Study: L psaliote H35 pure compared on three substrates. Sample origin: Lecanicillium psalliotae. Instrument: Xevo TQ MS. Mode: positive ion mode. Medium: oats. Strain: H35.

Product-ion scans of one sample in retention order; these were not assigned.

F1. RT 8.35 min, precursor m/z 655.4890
strong (>30%): 655.490
medium (5-30%): 317.204
weak (<5%): 117.087 155.093 262.138 301.219 319.220 341.013 373.241 377.264 616.502

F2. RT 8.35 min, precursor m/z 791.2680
strong (>30%): 237.078 281.052 341.017 355.068 356.070 732.541
medium (5-30%): 239.075 266.999 268.003 282.052 283.054 342.019 343.014 357.069 371.103 429.096 430.088 431.088

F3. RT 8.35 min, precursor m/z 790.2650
strong (>30%): 237.079 281.050 341.012 355.070 356.071
medium (5-30%): 207.034 221.084 266.991 267.003 282.052 341.026 342.018 357.064 415.033 429.084 430.085 732.537 733.543

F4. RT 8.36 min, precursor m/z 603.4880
strong (>30%): 603.493
medium (5-30%): 322.273
weak (<5%): 133.098 248.238 275.202 292.172 321.235 321.249 323.203 323.271 324.196 340.287 345.310 514.445 518.060 535.104 562.187 562.467

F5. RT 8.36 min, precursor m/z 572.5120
strong (>30%): 282.278 536.501 554.513 555.521
medium (5-30%): 264.273 283.284 300.286 301.298 537.498 555.498 555.543 556.533
weak (<5%): 264.259 265.273 272.254 272.265 347.333 518.491

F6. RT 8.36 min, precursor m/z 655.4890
strong (>30%): 655.490
weak (<5%): 300.292 317.208 318.202 318.220 319.224 373.235 374.234 378.267 459.272

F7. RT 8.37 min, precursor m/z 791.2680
strong (>30%): 237.080 281.051 341.018 355.069 356.068
medium (5-30%): 207.034 266.996 282.053 283.048 342.020 343.014 357.069 371.107 372.101 415.036 429.083 430.094 732.533

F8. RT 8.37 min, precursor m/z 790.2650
strong (>30%): 237.080 281.052 341.018 355.069 356.070 429.085
medium (5-30%): 238.083 266.999 282.052 342.020 343.018 357.068 371.100 372.101 415.039 430.089 431.088 732.532

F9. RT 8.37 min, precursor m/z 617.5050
strong (>30%): 93.077 119.083 121.099 132.997 163.114 247.127 261.224 262.222 278.218 279.230 335.154 337.275 339.171 387.322 577.432 578.494 578.515 578.538

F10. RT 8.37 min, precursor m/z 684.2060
strong (>30%): 221.085 341.018 355.071 429.088 430.089
medium (5-30%): 73.046 147.069 207.032 222.084 267.001 281.048 342.018 343.009 356.070 357.067 400.982 431.084 475.004

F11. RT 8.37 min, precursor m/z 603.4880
strong (>30%): 603.490
medium (5-30%): 322.274 340.283
weak (<5%): 95.084 133.105 149.129 213.151 285.246 308.284 312.285 319.227 321.242 323.193 323.213 339.306 521.440 551.326 561.527

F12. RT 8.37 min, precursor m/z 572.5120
strong (>30%): 282.276 554.513 555.515
medium (5-30%): 107.091 133.084 151.114 247.246 264.270 270.282 283.287 284.284 363.199 515.346 518.487 519.510 536.489 555.534 556.527

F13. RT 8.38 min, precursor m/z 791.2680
strong (>30%): 237.079 281.053 341.018 355.070 356.071 732.538
medium (5-30%): 207.030 267.000 282.049 283.055 342.011 343.018 357.068 371.103 415.038 429.088 430.092 733.544

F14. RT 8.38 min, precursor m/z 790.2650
strong (>30%): 237.079 281.050 341.017 355.069 356.069
medium (5-30%): 238.081 267.001 282.050 283.055 342.012 357.064 371.103 415.036 429.092 430.089 431.088 732.520 732.548

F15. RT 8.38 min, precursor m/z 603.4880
strong (>30%): 603.488
medium (5-30%): 322.278 323.191 601.502
weak (<5%): 154.045 221.088 266.259 273.152 307.267 319.263 325.219 341.293 342.288 491.418 563.513 564.414 565.476 594.077

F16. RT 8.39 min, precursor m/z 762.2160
strong (>30%): 281.049 355.069 356.071 357.068
medium (5-30%): 184.072 207.032 223.063 266.999 267.999 268.994 282.050 283.051 341.016 358.067 371.101 372.102 429.089 430.088

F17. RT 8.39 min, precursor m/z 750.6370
strong (>30%): 488.394
medium (5-30%): 470.385 480.367 481.370 489.395 490.400 498.374

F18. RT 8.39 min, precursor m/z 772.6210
strong (>30%): 685.537 686.540
medium (5-30%): 341.017 355.068 356.068 687.536 698.571 699.571
weak (<5%): 281.052 429.089

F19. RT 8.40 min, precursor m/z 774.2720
strong (>30%): 355.073 685.535 686.539
medium (5-30%): 266.999 281.052 341.017 342.018 356.072 357.065 429.090 687.542 699.561 772.601
weak (<5%): 207.037 698.561

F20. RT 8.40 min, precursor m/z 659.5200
strong (>30%): 659.520
weak (<5%): 319.218 375.257 459.267 459.356 617.506 618.502 619.427 619.505 620.555 629.432 657.510

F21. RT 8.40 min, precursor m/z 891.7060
strong (>30%): 281.046 319.228 355.074 429.082 577.424 579.424 595.417 595.444 596.449 597.450 611.414 613.444 873.663 874.650 875.659 889.660
medium (5-30%): 223.068 733.500

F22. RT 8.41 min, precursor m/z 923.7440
strong (>30%): 267.000 281.050 341.026 351.250 355.075 523.381 577.419 595.445 596.437 629.482 630.474 891.719 923.746
medium (5-30%): 429.092 430.083 467.317 609.454 645.471

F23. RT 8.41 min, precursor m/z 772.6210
strong (>30%): 685.539 686.541
medium (5-30%): 355.070 687.545 698.566
weak (<5%): 184.074 341.020 342.018 356.068 699.566

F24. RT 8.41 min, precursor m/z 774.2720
strong (>30%): 355.070 685.540 686.538 687.539 772.609
medium (5-30%): 207.029 266.999 281.052 282.051 341.013 341.034 342.017 356.068 429.099 698.562 699.576 714.535
weak (<5%): 357.070

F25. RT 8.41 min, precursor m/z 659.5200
strong (>30%): 659.523
weak (<5%): 220.096 267.106 320.223 321.234 322.240 339.292 375.253 376.246 377.256 377.295 533.385 585.487 618.486 618.512 619.514 620.534 657.512

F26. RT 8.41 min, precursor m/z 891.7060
strong (>30%): 577.422 579.430 595.421 597.446 612.517 613.447 859.586 873.637
medium (5-30%): 281.043 341.014 597.482 598.472 600.505 611.423 873.663 873.705 874.657 875.657

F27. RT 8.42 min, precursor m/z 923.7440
strong (>30%): 341.017 351.252 355.073 595.430
medium (5-30%): 281.044 342.028 351.237 356.076 429.094 523.405 577.411 596.451 629.473 630.468 751.565 891.689 905.706 906.720

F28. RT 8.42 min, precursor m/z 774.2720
strong (>30%): 355.068 685.534 686.539
medium (5-30%): 266.998 281.052 282.051 341.009 342.018 356.071 357.072 429.089 687.544 699.576 772.612
weak (<5%): 341.028 431.089 688.549 698.550

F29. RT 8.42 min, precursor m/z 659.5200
strong (>30%): 659.519
weak (<5%): 210.129 213.084 255.175 319.218 320.219 321.234 375.250 550.355 618.499 619.505 619.542 643.531 657.496

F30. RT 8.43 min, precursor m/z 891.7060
strong (>30%): 267.005 577.431 579.436 593.453 595.429 596.456 597.456 613.454 614.444 615.470 873.648 875.673 889.645
medium (5-30%): 328.112 335.215 341.020 596.428 597.432

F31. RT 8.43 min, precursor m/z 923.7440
strong (>30%): 281.056 341.019 355.054 355.070 595.423 630.474 905.694
medium (5-30%): 169.012 201.075 342.007 429.086 430.078 467.299 523.375 577.447 596.437 809.622 891.679

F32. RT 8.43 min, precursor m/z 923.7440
strong (>30%): 355.068 429.089 891.706 923.742
medium (5-30%): 267.007 281.051 281.073 333.128 341.017 342.007 351.237 411.395 576.786 577.429 595.449 629.379 629.466 904.680

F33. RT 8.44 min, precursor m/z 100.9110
strong (>30%): 54.077 58.090 73.919 76.103 82.112 85.030 92.985

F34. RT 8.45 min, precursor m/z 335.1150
strong (>30%): 190.857 252.859 254.854
medium (5-30%): 118.874 150.864 162.864 164.859 170.995 180.873 185.013 192.851 197.891 208.872 219.860 251.862 253.857 255.836 256.859

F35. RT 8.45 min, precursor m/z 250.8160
strong (>30%): 167.860 168.861 192.981 195.115 201.045 210.992
medium (5-30%): 151.865 159.116 168.913 181.102 191.001 193.980 194.961 202.048 208.884 209.016 209.133 210.931

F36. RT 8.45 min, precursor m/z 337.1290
strong (>30%): 168.869 230.869 258.862
medium (5-30%): 166.873 180.870 184.862 197.896 212.867 214.871 215.889 219.861 221.896 228.869 254.858 254.880 255.836 256.871 257.833

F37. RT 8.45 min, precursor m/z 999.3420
strong (>30%): 281.049 341.017 355.069 356.071
medium (5-30%): 221.083 223.061 266.984 267.002 342.014 357.060 357.076 371.102 429.091 430.092 431.085 576.896 766.282 798.851

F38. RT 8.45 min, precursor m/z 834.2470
strong (>30%): 281.051 341.018 342.017 355.067 356.072 429.082 466.158 523.975 619.514 651.812 821.421
medium (5-30%): 190.062 282.055 357.061 544.123 571.921 679.662 810.144

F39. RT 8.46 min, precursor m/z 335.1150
strong (>30%): 172.862 219.861 252.827 255.835 256.867 276.968
medium (5-30%): 150.983 166.869 173.866 179.876 217.857 217.870 228.871 237.873 252.862 253.840 254.826 275.958

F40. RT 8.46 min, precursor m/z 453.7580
strong (>30%): 331.317 371.987 372.711 372.996 413.267 413.373
medium (5-30%): 98.965 255.880 261.046 284.783 326.804 330.032 369.055 369.130 370.846 374.718 411.362 414.261

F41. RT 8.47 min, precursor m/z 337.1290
strong (>30%): 219.859 230.869 255.835 258.862
medium (5-30%): 168.867 170.881 172.863 184.863 197.895 212.868 214.880 217.858 221.856 221.896 253.834 254.822 256.867 257.832

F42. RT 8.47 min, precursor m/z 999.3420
strong (>30%): 281.049 341.015 355.066 355.081 356.074
medium (5-30%): 266.990 267.004 342.020 343.025 357.070 393.304 429.091 558.261 581.520 597.481 598.056 755.560 821.987

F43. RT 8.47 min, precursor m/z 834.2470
strong (>30%): 149.051 250.249 281.051 341.021 355.072 356.068 414.828 454.747 555.988 573.924 578.244 605.180 622.309 710.938 749.172 784.880 797.724 825.904

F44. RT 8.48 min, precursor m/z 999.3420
strong (>30%): 281.048 355.071 356.068
medium (5-30%): 221.079 223.063 266.997 282.045 283.053 341.012 341.025 342.018 357.068 429.090 431.085 661.505 690.770 711.497 785.775

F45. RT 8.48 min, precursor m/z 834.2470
strong (>30%): 266.997 281.054 341.017 355.068 595.098 649.481 685.840
medium (5-30%): 356.071 429.093 470.177 480.102 498.371 507.983 536.367 566.254 600.865 629.038 712.589

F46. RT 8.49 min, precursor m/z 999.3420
strong (>30%): 341.016 355.073
medium (5-30%): 261.228 267.003 281.055 342.021 356.065 356.084 357.074 371.109 429.087 430.082 431.084 622.364 643.638 648.002 690.625 769.488

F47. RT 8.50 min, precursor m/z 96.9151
strong (>30%): 53.896 69.896 89.894

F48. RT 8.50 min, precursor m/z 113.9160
strong (>30%): 63.577 69.207 89.037 96.453
medium (5-30%): 58.526 81.444 96.724

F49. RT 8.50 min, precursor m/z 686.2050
strong (>30%): 221.085 341.017 342.019 343.017 355.072 356.070 429.088 430.092 431.085
medium (5-30%): 73.046 149.045 207.032 267.002 268.996 281.051 357.067 400.984 432.081

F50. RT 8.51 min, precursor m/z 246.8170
strong (>30%): 176.012 188.907 201.044 207.033
medium (5-30%): 113.963 144.915 160.912 167.861 167.920 172.856 187.022 187.912 192.974 197.032 206.908 209.010 229.930 235.149

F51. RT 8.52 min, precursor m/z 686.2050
strong (>30%): 207.032 221.082 281.051 341.017 342.018 343.015 355.069 356.072 357.069 429.085 430.091 431.089
medium (5-30%): 223.084 267.001 282.051 344.018 402.985 432.082

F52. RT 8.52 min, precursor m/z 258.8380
strong (>30%): 137.964 159.024 160.910 172.888 178.922 178.963 197.867 208.947 219.046
medium (5-30%): 132.938 133.003 134.988 159.056 178.002 203.887 217.958 219.058 219.934

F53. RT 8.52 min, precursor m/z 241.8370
strong (>30%): 144.868 168.028 177.036 185.893
medium (5-30%): 93.069 115.955 135.928 154.953 158.992 159.022 168.056 181.874 200.023 201.025 201.055 201.907 203.915 212.078

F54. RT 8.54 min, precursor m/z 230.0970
strong (>30%): 113.943 113.966 150.929 150.983 188.024
medium (5-30%): 109.950 132.972 148.079 148.912 152.865 158.003 178.052 186.017 189.054 197.028 201.047 202.046 207.038

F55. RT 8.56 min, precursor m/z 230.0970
strong (>30%): 109.949 150.975 188.025 201.043 202.044
medium (5-30%): 93.069 132.974 136.888 136.993 149.968 153.941 173.998 188.061 189.942 190.009 190.892 195.067 197.033

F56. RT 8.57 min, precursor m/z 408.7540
strong (>30%): 73.044 141.973 172.860 226.059 246.865 254.095 275.795 283.804 285.184 293.853 297.780 301.836 307.305 327.212 328.156 335.166 367.140 370.986

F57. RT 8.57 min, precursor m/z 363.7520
strong (>30%): 229.849 229.865 281.122 284.977 285.097 318.794 325.151
medium (5-30%): 243.821 244.849 245.873 261.816 272.813 274.797 283.121 284.880 316.797 323.031 336.278

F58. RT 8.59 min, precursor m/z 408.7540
strong (>30%): 127.988 141.962 184.019 202.867 246.865 296.803 318.796 326.135 335.169 335.184 349.007 368.237
medium (5-30%): 97.940 169.998 230.867 252.082 258.985 369.003

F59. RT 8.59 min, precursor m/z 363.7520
strong (>30%): 149.020 209.876 218.057 229.857 230.860 243.919 247.858 257.819 270.879 274.803 281.115 282.123 283.100 314.805 318.788 324.148 324.990 325.125

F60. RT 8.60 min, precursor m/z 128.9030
strong (>30%): 113.961
medium (5-30%): 72.940 112.970 115.965

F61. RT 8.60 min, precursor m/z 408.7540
strong (>30%): 141.973 198.029 318.793 326.151 335.170 368.233 370.979
medium (5-30%): 97.971 113.966 174.107 221.092 241.033 288.807 310.155 325.141 327.140 333.760 350.011

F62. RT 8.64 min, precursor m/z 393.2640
strong (>30%): 156.991 200.986 269.187 307.140 311.132 311.166
medium (5-30%): 180.010 182.974 201.864 218.998 220.862 268.181 310.156 313.092 313.112 314.796 353.179 354.130

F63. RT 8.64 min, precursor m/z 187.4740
strong (>30%): 96.953 98.952 104.956 105.973 106.969 112.954 113.965 121.971 141.958 145.982 149.965 154.075
medium (5-30%): 72.937 97.961 122.966 125.020 136.962 142.959

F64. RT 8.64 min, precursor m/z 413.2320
strong (>30%): 85.068 266.306 316.962 318.789 326.784 327.004 331.884 334.842 335.164 370.992 372.958 410.417
medium (5-30%): 178.090 315.289 330.788 333.006 333.162 334.029

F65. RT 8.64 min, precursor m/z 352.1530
strong (>30%): 242.833 254.869 269.084
medium (5-30%): 97.970 164.877 210.874 214.839 230.882 248.857 252.874 261.301 267.003 269.073 270.823 272.872 272.885 305.970 311.131

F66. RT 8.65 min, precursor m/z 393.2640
strong (>30%): 156.994 200.985 311.139 311.168 314.796
medium (5-30%): 172.865 220.855 269.191 270.814 309.153 312.162 312.868 313.109 314.114 351.025 353.162 353.184 354.139

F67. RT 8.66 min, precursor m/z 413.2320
strong (>30%): 246.870 249.896 252.819 268.027 283.923 318.797 330.794 331.782 333.010 334.780 334.832 335.169 348.019 370.986
medium (5-30%): 245.794 298.963 329.794 331.964

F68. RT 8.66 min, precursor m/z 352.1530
strong (>30%): 225.861 242.828 254.865 255.870 269.082 312.056
medium (5-30%): 129.990 186.889 194.076 210.870 226.826 230.868 230.894 241.863 252.878 270.814 270.830 316.807

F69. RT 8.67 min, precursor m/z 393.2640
strong (>30%): 311.129 311.166 313.105
medium (5-30%): 141.938 156.983 156.993 200.984 222.080 268.183 309.147 311.150 313.915 314.802 314.970 333.006 351.020 353.175 354.169

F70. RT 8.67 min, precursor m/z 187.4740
strong (>30%): 104.957 105.977 107.952 108.942 113.964 134.020 145.981 149.967
medium (5-30%): 79.956 85.068 98.954 121.971 139.964 139.979 148.978 159.120 171.959 174.069

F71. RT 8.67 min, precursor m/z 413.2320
strong (>30%): 172.859 279.915 290.844 316.798 330.792 330.983 332.841 332.910 334.841 335.164 337.415 355.802 371.010 372.964
medium (5-30%): 247.858 289.793 311.802 332.994

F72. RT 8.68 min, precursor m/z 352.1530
strong (>30%): 254.863 270.826
medium (5-30%): 81.073 164.873 182.884 210.881 225.084 229.842 242.829 251.842 255.871 266.997 269.085 272.881 288.968 310.153 311.126 313.116

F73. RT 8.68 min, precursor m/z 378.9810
strong (>30%): 252.823 274.799 318.793 337.179
medium (5-30%): 218.867 246.804 250.822 251.844 255.103 290.796 294.228 297.113 297.149 320.795 335.170 337.105 338.185 341.013

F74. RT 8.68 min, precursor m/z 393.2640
strong (>30%): 156.994 200.983 311.127 311.164 312.173
medium (5-30%): 189.851 198.989 268.322 270.800 295.054 309.150 310.139 313.103 314.804 318.790 351.023 353.179 364.742
